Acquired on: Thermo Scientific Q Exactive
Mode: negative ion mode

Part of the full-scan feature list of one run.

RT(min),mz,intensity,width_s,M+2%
13.71,766.107,8.8e4,17,-
13.71,215.960,8.1e4,8,-
13.74,72.009,5.9e5,22,-
13.74,146.103,5.7e5,7,-
13.74,145.991,5.0e5,11,-
13.74,71.013,3.9e5,32,-
13.74,403.148,3.8e5,8,-
13.74,183.970,2.7e5,10,-
13.74,72.993,2.5e5,34,-
13.74,217.071,2.4e5,7,-
13.74,106.039,1.0e5,16,-
13.74,201.981,1.0e5,10,-
13.74,317.099,9.5e4,7,-
13.74,200.067,9.4e4,37,-
13.77,246.042,5.5e5,16,-
13.77,85.029,5.1e5,10,-
13.77,406.001,3.8e5,10,-
13.77,302.533,2.4e5,17,-
13.77,609.083,2.2e5,17,-
13.77,361.137,2.2e5,8,-
13.77,563.123,2.0e5,10,-
13.77,563.178,1.9e5,8,-
13.77,521.131,1.7e5,12,-
13.77,186.038,1.3e5,15,-
13.77,305.543,1.2e5,17,-
13.77,118.092,1.2e5,17,-
13.77,171.006,7.9e4,8,-
13.80,440.132,5.3e5,15,-
13.80,111.008,2.8e5,12,-
13.80,104.069,1.9e5,21,-
13.80,175.036,1.2e5,7,-
13.80,114.019,9.7e4,45,-
13.80,100.933,8.5e4,20,-
13.83,96.990,4.6e5,7,-
13.83,382.550,4.5e5,22,-
13.83,174.937,3.8e5,7,-
13.83,388.055,3.7e5,7,-
13.83,354.062,3.4e5,7,-
13.83,88.988,3.3e5,17,-
13.83,196.885,2.8e5,5,-
